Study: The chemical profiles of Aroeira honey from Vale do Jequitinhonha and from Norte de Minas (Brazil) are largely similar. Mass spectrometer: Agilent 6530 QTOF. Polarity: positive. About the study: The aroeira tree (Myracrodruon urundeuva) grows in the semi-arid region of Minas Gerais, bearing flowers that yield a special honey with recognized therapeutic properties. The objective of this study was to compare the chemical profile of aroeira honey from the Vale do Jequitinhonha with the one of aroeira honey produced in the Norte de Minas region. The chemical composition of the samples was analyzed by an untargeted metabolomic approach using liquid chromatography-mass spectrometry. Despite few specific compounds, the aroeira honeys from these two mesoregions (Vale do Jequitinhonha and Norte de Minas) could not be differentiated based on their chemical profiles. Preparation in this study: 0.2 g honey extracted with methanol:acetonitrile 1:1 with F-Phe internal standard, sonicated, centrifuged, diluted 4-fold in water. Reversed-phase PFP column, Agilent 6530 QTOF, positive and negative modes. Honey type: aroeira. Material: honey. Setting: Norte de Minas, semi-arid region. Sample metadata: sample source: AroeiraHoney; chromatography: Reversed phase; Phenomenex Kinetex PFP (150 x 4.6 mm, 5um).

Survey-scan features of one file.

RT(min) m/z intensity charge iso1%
10.43 441.298 1.3e3 - -
10.43 135.116 1.3e3 - -
10.43 385.144 1.1e3 - -
10.44 402.165 2.5e3 - -
10.44 207.097 2.2e3 - -
10.44 288.122 1.7e3 - -
10.44 163.114 1.6e3 - -
10.44 356.110 1.5e3 - -
10.44 161.132 1.5e3 - -
10.44 131.083 1.2e3 - -
10.44 321.094 1.9e3 - -
10.44 208.137 1.3e3 - -
10.44 317.114 1.3e3 - -
10.45 284.221 4.8e3 1 25
10.45 520.332 2.2e3 - -
10.45 356.174 1.8e3 - -
10.45 287.108 1.5e3 - -
10.45 109.072 1.5e3 - -
10.45 249.110 1.4e3 - -
10.45 287.136 1.4e3 - -
10.45 425.136 1.3e3 - -
10.46 371.152 1.7e3 - -
10.46 503.305 1.2e3 - -
10.46 124.990 1.2e3 - -
10.47 439.151 2.5e3 - -
10.47 229.016 1.6e3 - -
10.48 123.115 3.4e3 - -
10.48 195.032 2.8e3 - -
10.48 229.013 1.8e3 - -
10.48 135.077 1.2e3 - -
10.48 407.223 1.1e3 - -
10.49 263.128 3.0e3 - -
10.49 312.164 2.2e3 - -
10.49 219.058 2.0e3 - -
10.49 138.088 2.0e3 - -
10.49 328.144 1.6e3 - -
10.49 235.025 1.5e3 - -
10.49 393.110 1.4e3 - -
10.49 315.151 1.4e3 - -
10.49 309.094 1.4e3 - -
10.49 387.138 1.3e3 - -
10.49 365.096 2.1e3 - -
10.49 201.121 1.6e3 - -
10.49 217.110 1.2e3 - -
10.50 189.053 2.2e3 - -
10.50 167.059 1.9e3 - -
10.50 148.073 1.5e3 - -
10.50 195.054 1.3e3 - -
10.51 217.048 3.5e3 - -
10.51 257.042 2.0e3 - -
10.51 211.003 1.7e3 - -
10.51 261.121 1.4e3 - -
10.52 200.059 2.3e3 - -
10.52 601.238 2.3e3 - -
10.52 539.267 1.8e3 - -
10.52 287.109 1.4e3 - -
10.52 286.122 1.3e3 - -
10.52 120.953 1.2e3 - -
10.53 183.090 3.9e3 - -
10.53 161.059 1.9e3 - -
10.53 441.801 1.5e3 - -
10.53 317.118 1.2e3 - -
10.53 139.074 1.1e3 - -
10.54 209.152 2.2e3 - -
10.54 167.033 1.6e3 - -
10.54 369.141 1.5e3 - -
10.54 125.094 1.4e3 - -
10.54 348.114 1.1e3 - -
10.55 199.063 2.0e3 - -
10.55 249.145 2.0e3 - -
10.55 333.153 2.2e3 - -
10.55 271.143 1.4e3 - -
10.56 197.049 3.4e3 - -
10.56 385.147 1.4e3 - -
10.56 355.131 1.3e3 - -
10.57 315.155 2.5e3 - -
10.57 323.138 1.8e3 - -
10.57 376.130 1.2e3 - -
10.57 123.080 1.1e3 - -
10.58 279.157 1.6e3 - -
10.58 283.104 1.3e3 - -
10.58 127.073 1.3e3 - -
10.58 139.006 1.1e3 - -
10.58 355.124 1.1e3 - -
10.60 477.202 2.7e3 1 45
10.60 217.105 2.2e3 - -
10.60 281.092 1.3e3 - -
10.60 325.265 1.2e3 - -
10.60 165.090 1.1e3 - -
10.61 165.052 2.4e3 - -
10.61 371.163 1.5e3 - -
10.61 388.131 1.4e3 - -
10.62 287.137 2.1e3 - -
10.62 269.127 1.3e3 - -
10.62 216.122 1.1e3 - -
10.63 339.133 3.7e3 - -
10.63 133.099 1.7e3 - -
10.63 373.152 1.6e3 - -
10.63 265.023 1.5e3 - -
10.63 162.109 1.1e3 - -
10.63 289.123 1.1e3 - -
10.64 173.079 3.0e3 - -
10.64 256.965 1.9e3 - -
10.64 401.107 1.7e3 - -
10.64 225.014 1.4e3 - -
10.64 297.120 1.3e3 - -
10.64 340.130 1.2e3 - -
10.64 193.120 1.1e3 - -
10.65 407.054 4.1e3 - -
10.65 167.067 3.9e3 - -
10.65 240.992 3.0e3 - -
10.65 356.101 2.9e3 - -
10.65 417.083 2.7e3 - -
10.65 391.077 1.6e3 - -
10.65 302.994 1.5e3 - -
10.65 110.068 1.4e3 - -
10.65 266.992 1.3e3 - -
10.65 123.075 1.2e3 - -
10.65 220.986 1.2e3 - -
10.66 371.079 4.1e3 - -
10.66 177.019 2.9e3 - -
10.66 189.048 2.6e3 - -
10.66 414.268 2.3e3 - -
10.66 363.118 2.2e3 - -
10.66 357.100 1.9e3 - -
10.66 379.103 1.8e3 - -
10.66 460.275 1.6e3 - -
10.66 361.143 1.4e3 - -
10.66 105.031 1.3e3 - -
10.66 151.109 1.1e3 - -
10.66 373.181 1.8e3 - -
10.66 126.965 1.3e3 - -
10.67 137.095 1.2e3 - -
10.68 111.087 1.4e3 - -
10.68 146.057 1.2e3 - -
10.68 369.058 1.2e3 - -
10.69 395.157 4.6e3 1 24
10.69 118.913 1.9e3 - -
10.69 123.112 1.6e3 - -
10.69 348.082 1.1e3 - -
10.70 347.119 3.1e3 - -
10.70 113.961 2.1e3 - -
10.70 167.062 1.9e3 - -
10.70 455.180 1.8e3 1 47
10.70 277.102 1.1e3 - -
10.71 263.087 2.3e3 - -
10.71 303.172 1.2e3 - -
10.71 137.092 1.1e3 - -
10.71 209.112 3.7e3 - -
10.71 335.099 2.4e3 - -
10.71 314.128 2.2e3 - -
10.71 134.068 1.8e3 - -
10.71 118.038 1.5e3 - -
10.71 210.123 1.3e3 - -
10.71 328.115 1.2e3 - -
10.72 223.002 4.8e3 - -
10.72 135.041 4.4e3 1 16
10.72 151.072 3.4e3 - -
10.72 547.332 1.5e3 - -
10.72 564.358 1.4e3 - -
10.73 265.053 5.2e3 - -
10.73 179.067 3.6e3 - -
10.73 135.077 2.5e3 - -
10.73 161.057 2.3e3 - -
10.73 453.081 1.6e3 - -
10.73 515.208 1.4e3 - -
10.73 333.002 1.4e3 - -
10.73 213.044 1.4e3 - -
10.73 150.123 1.2e3 - -
10.73 439.185 1.2e3 - -
10.73 295.050 1.2e3 - -
10.73 286.977 1.1e3 - -
10.74 281.031 4.7e3 - -
10.74 219.057 4.2e3 - -
10.74 286.124 2.3e3 - -
10.74 281.089 2.3e3 - -
10.74 119.046 1.7e3 - -
10.74 369.142 1.6e3 - -
10.74 108.054 1.6e3 - -
10.74 441.296 1.5e3 - -
10.74 159.080 1.3e3 - -
10.74 109.011 1.1e3 - -
10.75 105.068 2.9e3 - -
10.75 292.984 1.5e3 - -
10.75 250.998 1.1e3 - -
10.76 179.141 3.1e3 - -
10.76 268.059 1.4e3 - -
10.76 186.143 1.3e3 - -
10.76 242.044 1.2e3 - -
10.76 409.134 1.1e3 - -
10.76 261.121 1.6e3 - -
10.76 211.027 1.3e3 - -
10.76 348.125 1.1e3 - -
10.77 118.062 3.4e3 - -
10.77 371.163 2.1e3 - -
10.77 170.993 1.2e3 - -
10.78 315.134 4.1e3 - -
10.78 176.069 2.9e3 - -
10.78 118.916 2.5e3 - -
10.78 363.130 2.4e3 - -
10.78 339.138 1.2e3 - -
10.78 583.292 1.1e3 - -
10.79 158.057 2.9e3 - -
10.79 257.100 1.5e3 - -
10.79 547.198 1.3e3 - -
10.79 213.040 1.1e3 - -
10.79 198.049 1.1e3 - -
10.80 247.090 3.3e3 1 21
10.80 373.180 2.6e3 - -
10.80 223.090 2.0e3 - -
10.81 179.103 2.9e3 - -
10.81 119.083 1.6e3 - -
10.81 245.075 1.5e3 - -
10.81 353.301 1.2e3 - -
10.81 341.264 1.2e3 - -
10.82 137.094 2.4e3 - -
10.82 279.155 1.7e3 - -
10.82 239.083 1.6e3 - -
10.82 303.143 1.6e3 - -
10.82 276.119 1.5e3 - -
10.82 269.119 1.4e3 - -
10.82 149.054 2.8e3 - -
10.83 150.089 3.5e3 - -
10.83 297.238 3.0e3 - -
10.83 287.142 1.3e3 - -
10.84 121.026 2.3e3 - -
10.84 329.170 2.3e3 - -
10.84 179.067 2.0e3 - -
10.84 153.089 1.1e3 - -
10.85 177.123 2.1e3 - -
10.85 135.114 2.0e3 - -
10.85 121.097 1.7e3 - -
10.85 187.109 1.6e3 - -
10.85 162.110 1.2e3 - -
10.85 348.085 1.2e3 - -
10.85 419.123 1.2e3 - -
10.86 347.201 3.2e3 - -
10.86 111.078 3.1e3 - -
10.86 239.086 2.1e3 - -
10.86 163.110 2.0e3 - -
10.86 327.137 1.1e3 - -
10.87 277.095 2.1e3 - -
10.87 355.173 1.7e3 - -
10.87 353.154 1.5e3 - -
10.87 139.072 1.5e3 - -
10.87 943.992 1.4e3 - -
10.87 349.178 1.3e3 - -
10.87 427.148 1.2e3 - -
10.87 195.136 1.2e3 - -
10.87 317.113 1.2e3 - -
10.87 271.112 1.9e3 - -
10.87 116.973 1.6e3 - -
10.87 201.120 1.5e3 - -
10.88 286.122 2.2e3 - -
10.88 261.123 1.3e3 - -
10.88 127.071 1.3e3 - -
10.88 137.961 1.2e3 - -
10.89 149.093 1.8e3 - -
10.89 363.166 1.4e3 - -
10.89 299.135 1.3e3 - -
10.89 177.088 1.3e3 - -
10.89 387.189 1.2e3 - -
10.90 365.116 4.3e3 1 19
10.90 195.098 2.5e3 - -
10.90 483.175 2.0e3 - -
10.90 136.109 1.3e3 - -
10.91 455.179 4.2e3 1 34
10.91 409.174 3.0e3 - -
10.91 118.912 2.0e3 - -
10.91 275.138 1.4e3 - -
10.91 325.269 1.4e3 - -
10.91 207.027 1.4e3 - -
10.92 175.004 3.8e3 - -
10.92 325.212 1.5e3 - -
10.92 399.143 1.5e3 - -
10.92 353.298 1.4e3 - -
10.92 472.155 1.3e3 - -
10.92 547.201 1.2e3 - -
10.93 167.103 2.1e3 - -
10.93 521.270 2.0e3 - -
10.93 241.100 1.7e3 - -
10.93 257.068 1.6e3 - -
10.93 200.054 1.4e3 - -
10.93 227.068 1.3e3 - -
10.93 355.169 2.3e3 - -
10.93 241.939 1.8e3 - -
10.93 253.101 1.7e3 - -
10.95 309.124 1.5e3 - -
10.95 286.124 1.4e3 - -
10.95 504.303 1.3e3 - -
10.95 221.042 1.2e3 - -
10.96 318.162 2.8e3 - -
10.96 445.794 2.2e3 - -
10.96 116.927 1.4e3 - -
10.96 289.124 1.4e3 - -
10.96 353.301 1.4e3 - -
10.96 147.077 1.1e3 - -
10.97 613.340 5.0e3 1 38
10.97 193.047 3.3e3 - -
10.97 414.270 2.0e3 - -
10.97 203.102 1.9e3 - -
10.97 360.109 1.5e3 - -
10.97 327.141 1.5e3 - -
10.98 325.100 4.3e3 1 24
10.98 427.098 3.2e3 1 30
10.98 245.113 2.5e3 - -
10.98 109.026 1.5e3 - -
10.98 395.155 1.3e3 - -
10.98 177.089 1.3e3 - -
10.98 326.148 1.2e3 - -
10.98 384.187 1.1e3 - -
10.98 148.108 3.7e3 - -
10.98 123.097 2.9e3 - -
10.98 583.228 2.2e3 - -
10.98 149.057 2.1e3 - -
10.98 287.144 1.8e3 - -
10.98 121.095 1.4e3 - -
10.98 167.031 1.4e3 - -
10.98 304.169 1.4e3 - -
10.98 283.111 1.3e3 - -
10.98 458.142 1.2e3 - -
10.98 599.219 1.1e3 - -
10.98 268.063 1.1e3 - -
10.98 261.043 1.1e3 - -
10.99 329.167 2.1e3 - -
10.99 376.080 2.0e3 - -
10.99 205.082 1.4e3 - -
10.99 409.087 1.4e3 - -
10.99 377.043 1.4e3 - -
10.99 150.124 1.2e3 - -
10.99 256.107 1.2e3 - -
10.99 313.172 1.1e3 - -
10.99 280.152 1.1e3 - -
11.00 335.099 3.5e3 - -
11.00 344.133 2.2e3 - -
11.00 233.116 2.0e3 - -
11.00 118.915 2.0e3 - -
11.00 241.067 1.3e3 - -
11.00 234.146 1.3e3 - -
11.00 163.070 1.2e3 - -
11.01 308.087 1.3e3 - -
11.01 159.074 1.3e3 - -
11.01 213.043 1.1e3 - -
11.02 321.128 5.0e3 - -
11.02 306.131 2.3e3 - -
11.03 315.155 1.8e3 - -
11.03 149.092 1.2e3 - -
11.03 127.038 1.1e3 - -
11.03 196.129 1.1e3 - -
11.03 484.177 1.1e3 - -
11.03 247.128 3.1e3 - -
11.03 137.963 1.3e3 - -
11.03 216.975 1.3e3 - -
11.03 187.082 1.2e3 - -
11.04 144.042 1.7e3 - -
11.04 441.801 1.3e3 - -
11.05 449.788 1.9e3 - -
11.05 281.134 1.5e3 - -
11.06 347.082 4.0e3 - -
11.06 308.084 1.7e3 - -
11.06 471.175 1.5e3 - -
11.06 170.995 1.3e3 - -
11.06 376.129 1.1e3 - -
11.07 323.137 5.3e3 1 28
11.08 344.147 3.8e3 - -
11.08 118.916 3.2e3 - -
11.08 430.147 1.4e3 - -
11.08 105.032 1.4e3 - -
11.09 227.115 5.2e3 - -
11.09 397.138 4.8e3 1 37
11.09 209.106 3.6e3 - -
11.09 102.125 2.0e3 - -
11.09 287.140 1.6e3 - -
11.09 315.151 1.5e3 - -
11.09 263.120 1.3e3 - -
11.09 162.110 1.2e3 - -
11.09 317.113 1.1e3 - -
11.10 365.110 3.7e3 1 24
11.10 111.088 1.2e3 - -
11.11 228.062 2.8e3 - -
11.11 163.110 2.5e3 - -
11.11 345.150 2.2e3 - -
11.11 472.161 1.2e3 - -
11.12 387.094 2.5e3 - -
11.12 247.085 2.3e3 - -
11.12 203.100 1.9e3 - -
11.12 299.138 1.7e3 - -
11.12 347.162 1.6e3 - -
11.13 369.141 4.7e3 - -
11.13 221.083 2.0e3 - -
11.13 201.076 1.7e3 - -
11.13 327.138 1.2e3 - -
11.14 305.097 1.4e3 - -
11.14 257.097 1.1e3 - -
11.14 217.046 1.5e3 - -
11.14 126.947 1.1e3 - -
11.15 141.087 1.2e3 - -
11.16 265.021 1.7e3 - -
11.16 109.064 1.6e3 - -
11.16 221.079 1.3e3 - -
